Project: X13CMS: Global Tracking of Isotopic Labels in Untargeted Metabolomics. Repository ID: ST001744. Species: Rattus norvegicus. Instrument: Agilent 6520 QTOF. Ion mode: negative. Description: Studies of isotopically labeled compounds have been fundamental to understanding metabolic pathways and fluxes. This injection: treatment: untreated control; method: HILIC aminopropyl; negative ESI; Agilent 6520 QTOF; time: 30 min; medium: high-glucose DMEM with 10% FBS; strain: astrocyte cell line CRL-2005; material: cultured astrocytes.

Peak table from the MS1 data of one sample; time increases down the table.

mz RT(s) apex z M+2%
288.071 15 2.6e3 - -
262.072 16 2.6e3 - -
100.987 16 2.3e3 - -
287.096 19 2.3e3 - -
195.042 35 3.6e3 - -
257.063 37 2.5e3 - -
101.056 39 3.3e3 - -
344.999 39 2.7e3 - -
132.014 39 2.2e3 - -
100.987 40 2.7e3 - -
263.053 41 2.5e3 - -
344.995 41 2.4e3 - -
248.064 50 3.2e3 - -
262.070 50 2.5e3 - -
132.013 51 2.5e3 - -
180.993 51 2.3e3 - -
287.097 53 2.3e3 - -
100.987 55 2.8e3 - -
115.039 56 2.3e3 - -
344.995 57 2.6e3 - -
255.021 59 2.5e3 - -
239.020 63 2.1e3 - -
272.086 64 2.1e3 - -
253.066 65 3.1e3 - -
194.934 69 4.3e3 - -
245.038 69 2.7e3 - -
353.136 69 2.5e3 - -
185.148 70 2.6e3 - -
312.985 70 2.4e3 - -
263.055 70 2.3e3 - -
248.066 74 2.9e3 - -
202.053 74 2.1e3 - -
287.043 75 2.2e3 - -
245.092 75 2.1e3 - -
245.038 78 2.6e3 - -
253.069 78 2.6e3 - -
426.282 81 6.9e3 - -
460.269 81 4.4e3 - -
454.312 81 4.1e3 - -
488.298 81 2.2e3 - -
255.020 84 2.5e3 - -
262.072 85 2.8e3 - -
100.987 87 2.6e3 - -
98.972 87 2.4e3 - -
797.104 88 2.9e3 - -
738.297 89 8.0e3 - -
1083.423 89 4.8e3 1 -
809.249 89 4.6e3 1 -
713.123 89 3.6e3 - -
891.521 90 6.7e3 1 -
675.278 90 6.5e3 - -
1333.578 90 4.3e3 1 -
919.551 90 3.6e3 - -
557.103 90 3.3e3 - -
580.326 90 2.1e3 - -
861.375 91 9.2e3 1 -
733.396 91 7.5e3 - -
829.399 91 6.8e3 - -
742.430 91 4.0e3 1 -
954.647 91 3.9e3 - -
485.065 91 2.9e3 - -
635.285 91 2.8e3 - -
598.271 92 8.6e3 1 -
336.324 92 7.7e3 - -
860.392 92 7.4e3 - -
508.276 92 6.6e3 - -
788.428 92 6.4e3 1 -
749.388 92 6.1e3 - -
684.356 92 4.6e3 - -
582.278 92 3.7e3 - -
826.385 92 3.0e3 - -
651.282 92 2.8e3 - -
239.064 92 2.5e3 - -
702.365 93 6.5e3 - -
718.381 93 6.3e3 1 -
686.365 93 5.5e3 - -
804.434 93 3.6e3 - -
538.258 93 3.2e3 - -
820.431 93 2.9e3 - -
825.388 93 2.7e3 - -
781.380 93 2.7e3 - -
435.282 93 2.6e3 - -
242.175 94 9.9e3 - -
556.261 94 9.3e3 1 -
806.417 94 8.8e3 1 -
1177.826 94 5.7e3 1 -
798.373 94 5.4e3 - -
592.297 94 4.7e3 - -
1235.870 94 3.4e3 - -
1119.787 95 9.1e3 1 -
624.287 95 6.9e3 - -
965.560 95 5.5e3 - -
265.178 96 8.6e3 - -
563.462 96 8.4e3 - -
445.342 96 7.2e3 - -
389.066 96 6.4e3 - -
301.215 96 6.1e3 - -
329.150 97 8.3e3 - -
357.149 97 6.0e3 - -
495.244 97 5.1e3 - -
